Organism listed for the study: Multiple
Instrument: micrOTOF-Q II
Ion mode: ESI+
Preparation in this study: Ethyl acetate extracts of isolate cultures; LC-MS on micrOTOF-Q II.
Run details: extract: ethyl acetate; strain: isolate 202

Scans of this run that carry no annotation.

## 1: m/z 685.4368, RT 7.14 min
M/Z,Abund
685.441,1.00

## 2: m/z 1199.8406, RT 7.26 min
M/Z,Abund
537.392,1.00
538.393,0.36
539.391,0.12
685.432,0.58
686.435,0.18
687.433,0.07

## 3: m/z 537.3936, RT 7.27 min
M/Z,Abund
369.215,0.02
535.387,0.03
537.396,1.00

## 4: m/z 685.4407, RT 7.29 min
M/Z,Abund
685.438,1.00

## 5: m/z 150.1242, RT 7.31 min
M/Z,Abund
120.075,0.05
134.092,0.20
135.100,0.89
136.102,0.12
150.124,1.00

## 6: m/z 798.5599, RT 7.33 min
M/Z,Abund
121.084,0.09
136.108,1.00
137.107,0.16
158.963,0.03
226.951,0.04
685.437,0.05
784.501,0.04
795.563,0.10
796.575,0.11

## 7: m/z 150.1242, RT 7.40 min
M/Z,Abund
120.075,0.05
121.084,0.03
134.092,0.12
135.099,0.79
136.104,0.11
150.124,1.00

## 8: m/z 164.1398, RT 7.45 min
M/Z,Abund
120.082,0.04
134.088,0.36
135.099,0.47
136.096,0.05
148.112,0.13
149.116,0.52
150.123,0.15
164.141,1.00

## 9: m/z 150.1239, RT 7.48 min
M/Z,Abund
120.073,0.02
134.092,0.14
135.100,0.61
136.102,0.05
150.124,1.00

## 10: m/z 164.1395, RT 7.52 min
M/Z,Abund
134.093,0.09
135.097,0.10
148.104,0.07
149.116,0.36
150.120,0.07
162.118,0.03
164.139,1.00

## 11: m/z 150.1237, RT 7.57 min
M/Z,Abund
120.074,0.04
134.090,0.14
135.099,0.69
136.102,0.06
150.123,1.00

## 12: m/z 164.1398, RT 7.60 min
M/Z,Abund
119.057,0.04
120.075,0.05
134.089,0.12
135.099,0.16
148.109,0.05
149.114,0.33
164.139,1.00

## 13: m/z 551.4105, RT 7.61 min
M/Z,Abund
233.154,0.04
259.121,0.06
298.917,0.04
511.405,0.04
549.388,0.09
549.441,0.06
551.411,1.00

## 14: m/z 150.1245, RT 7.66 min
M/Z,Abund
120.074,0.04
134.090,0.15
135.099,0.77
136.102,0.06
150.123,1.00

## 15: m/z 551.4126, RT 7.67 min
M/Z,Abund
230.918,0.81
298.352,0.81
510.381,0.83
511.399,0.83
512.398,0.86
549.399,1.00

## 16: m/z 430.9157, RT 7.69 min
M/Z,Abund
158.959,0.14
226.954,0.04
412.368,0.04
413.365,0.05
428.222,0.04
428.387,1.00
429.392,0.50

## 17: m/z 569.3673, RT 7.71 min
M/Z,Abund
158.959,0.15
159.961,0.08
226.948,0.31
322.855,0.06
499.409,0.03
525.407,0.06
567.291,0.08
567.507,0.04
569.365,1.00

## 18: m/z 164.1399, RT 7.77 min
M/Z,Abund
120.079,0.03
134.093,0.18
135.098,0.28
148.109,0.04
149.116,0.21
150.124,0.03
162.100,0.03
164.141,1.00

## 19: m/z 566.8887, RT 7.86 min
M/Z,Abund
158.960,0.25
226.950,1.00
298.921,0.08
523.419,0.07
525.413,0.23
526.428,0.08
527.409,0.05

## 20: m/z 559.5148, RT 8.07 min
M/Z,Abund
158.955,0.11
216.920,0.08
218.915,0.09
240.928,0.08
312.871,0.04
400.886,0.05
515.458,0.05
559.513,1.00

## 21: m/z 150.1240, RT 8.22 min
M/Z,Abund
120.072,0.03
134.090,0.10
135.098,0.87
136.102,0.06
150.123,1.00

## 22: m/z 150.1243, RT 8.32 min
M/Z,Abund
134.090,0.16
135.100,0.74
136.104,0.10
150.123,1.00

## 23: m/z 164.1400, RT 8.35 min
M/Z,Abund
134.090,0.17
135.099,0.13
136.105,0.04
148.109,0.05
149.116,0.32
164.141,1.00

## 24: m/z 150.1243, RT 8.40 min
M/Z,Abund
120.071,0.02
134.090,0.11
135.099,0.73
136.102,0.05
150.123,1.00

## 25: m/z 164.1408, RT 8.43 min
M/Z,Abund
120.077,0.03
134.086,0.20
135.098,0.29
136.099,0.08
148.106,0.10
149.115,0.30
150.120,0.05
164.140,1.00

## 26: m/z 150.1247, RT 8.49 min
M/Z,Abund
134.091,0.14
135.099,0.83
136.103,0.06
150.124,1.00

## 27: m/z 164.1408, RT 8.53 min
M/Z,Abund
134.089,0.10
135.099,0.17
136.107,0.04
149.114,0.23
164.141,1.00

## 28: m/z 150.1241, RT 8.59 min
M/Z,Abund
134.090,0.12
135.097,0.73
136.102,0.07
150.122,1.00

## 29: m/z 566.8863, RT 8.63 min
M/Z,Abund
158.959,0.40
226.949,1.00
298.914,0.06
340.805,0.06
366.901,0.06
468.352,0.05
523.267,0.07
523.382,0.06
527.437,0.05
529.697,0.06
531.289,0.09
531.783,0.11
532.292,0.03
564.347,0.03

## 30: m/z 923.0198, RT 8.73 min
M/Z,Abund
202.111,0.09
247.933,0.10
299.923,0.19
321.930,0.25
342.914,0.10
370.978,0.07
431.943,0.14
433.943,0.14
451.954,0.13
453.956,0.12
454.930,0.23
543.958,0.12
545.947,0.06
563.970,0.12
565.957,0.23
566.945,0.13
628.025,0.08
675.973,0.10
677.973,1.00
678.973,0.21
769.969,0.06
789.991,0.76
790.995,0.16
791.993,0.07
923.011,0.57

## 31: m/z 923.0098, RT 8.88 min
M/Z,Abund
229.918,0.17
238.946,0.09
247.931,0.06
250.907,0.17
256.968,0.08
258.965,0.07
299.938,0.07
319.938,0.21
320.926,0.08
321.933,0.25
330.954,0.05
339.939,0.10
341.926,0.28
433.943,0.32
441.992,0.06
451.950,0.11
453.949,0.27
454.935,0.08
473.953,0.07
525.944,0.07
543.970,0.08
545.953,0.15
565.964,0.32
566.942,0.06
655.981,0.17
657.979,0.31
675.985,0.13
677.979,0.84
678.975,0.11
789.989,0.73
791.006,0.17
791.987,0.05
810.802,0.08
923.009,1.00

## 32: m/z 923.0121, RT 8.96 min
M/Z,Abund
229.908,0.08
250.913,0.08
277.940,0.09
299.927,0.09
319.933,0.19
320.929,0.06
321.932,0.33
330.967,0.08
341.933,0.11
360.932,0.06
431.944,0.07
433.935,0.24
451.961,0.09
453.941,0.14
454.969,0.08
471.947,0.09
474.925,0.07
543.960,0.14
545.955,0.19
563.962,0.12
565.959,0.34
566.957,0.16
586.127,0.07
635.968,0.06
657.974,0.20
677.976,0.66
678.981,0.12
723.734,0.07
732.420,0.08
769.979,0.09
789.986,0.95
790.988,0.28
791.983,0.06
807.991,0.07
907.760,0.07
923.013,1.00

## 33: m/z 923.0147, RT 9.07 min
M/Z,Abund
229.928,0.06
245.953,0.07
248.997,0.06
250.912,0.13
265.949,0.06
291.936,0.04
299.917,0.04
319.938,0.09
321.929,0.32
337.948,0.05
341.942,0.07
342.921,0.15
411.921,0.09
429.963,0.05
431.955,0.20
433.937,0.11
451.958,0.12
453.947,0.17
454.927,0.09
460.961,0.07
543.959,0.12
545.960,0.05
565.958,0.41
567.943,0.05
655.975,0.09
657.966,0.08
675.978,0.15
677.977,0.87
678.975,0.21
753.355,0.07
789.596,0.06
789.985,0.87
790.985,0.19
807.985,0.10
921.483,0.05
923.014,1.00

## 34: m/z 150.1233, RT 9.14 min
M/Z,Abund
135.101,0.56
136.105,0.08
150.125,1.00

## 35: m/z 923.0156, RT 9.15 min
M/Z,Abund
229.916,0.05
248.912,0.06
250.910,0.06
299.923,0.07
319.923,0.13
321.926,0.18
328.958,0.04
340.916,0.06
341.928,0.08
342.910,0.06
359.938,0.06
391.922,0.06
416.933,0.04
431.942,0.08
433.942,0.19
441.986,0.05
453.937,0.13
454.947,0.09
523.950,0.04
545.956,0.15
546.971,0.05
563.965,0.05
565.962,0.26
566.955,0.07
586.964,0.06
635.943,0.05
646.042,0.05
655.968,0.05
657.964,0.08
675.982,0.05
677.972,0.85
678.967,0.13
769.971,0.04
789.988,0.69
790.981,0.13
923.011,1.00

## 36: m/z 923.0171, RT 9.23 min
M/Z,Abund
229.917,0.12
247.936,0.06
248.921,0.07
259.954,0.08
317.937,0.09
319.933,0.11
321.928,0.29
330.957,0.08
339.935,0.08
340.926,0.06
341.934,0.14
342.918,0.11
344.924,0.08
359.932,0.13
431.943,0.12
433.933,0.19
451.952,0.17
453.948,0.31
454.927,0.10
517.938,0.06
523.944,0.09
543.954,0.11
545.953,0.13
563.963,0.12
565.952,0.68
566.947,0.09
655.971,0.08
657.965,0.15
675.987,0.12
677.971,0.78
678.964,0.26
789.984,1.00
790.979,0.14
808.003,0.14
829.859,0.07
923.008,0.89

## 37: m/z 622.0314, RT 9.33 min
M/Z,Abund
186.958,0.11
331.952,0.14
412.838,0.09
415.986,0.09
448.873,0.13
476.001,0.06
477.988,0.13
479.083,0.09
480.766,0.09
513.465,0.10
540.004,0.07
541.016,0.05
558.015,0.12
572.089,0.09
622.027,1.00

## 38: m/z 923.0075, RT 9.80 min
M/Z,Abund
229.916,0.19
247.930,0.14
248.909,0.08
250.909,0.21
256.961,0.06
258.947,0.06
259.928,0.06
291.941,0.06
319.936,0.08
321.928,0.42
328.965,0.10
341.942,0.09
342.924,0.11
431.946,0.07
433.941,0.18
451.953,0.08
452.953,0.06
453.956,0.16
454.939,0.07
543.969,0.09
545.957,0.23
563.971,0.09
565.960,0.30
566.959,0.12
655.966,0.08
656.965,0.05
657.970,0.20
675.978,0.10
677.980,0.76
678.970,0.13
679.969,0.06
705.993,0.06
789.991,0.77
790.993,0.20
851.932,0.05
923.013,1.00

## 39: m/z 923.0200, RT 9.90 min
M/Z,Abund
229.919,0.13
238.951,0.06
248.920,0.09
250.909,0.14
299.929,0.10
319.932,0.06
321.932,0.22
324.932,0.06
329.973,0.06
330.958,0.05
339.942,0.06
340.922,0.05
341.942,0.13
391.935,0.05
411.926,0.06
432.936,0.05
433.943,0.16
451.946,0.06
453.942,0.17
454.933,0.17
523.967,0.06
543.960,0.13
545.951,0.08
563.966,0.08
565.960,0.35
657.955,0.08
675.984,0.08
677.977,1.00
678.988,0.08
723.357,0.06
770.004,0.05
789.992,0.77
790.989,0.12
792.016,0.05
807.999,0.07
923.017,0.84
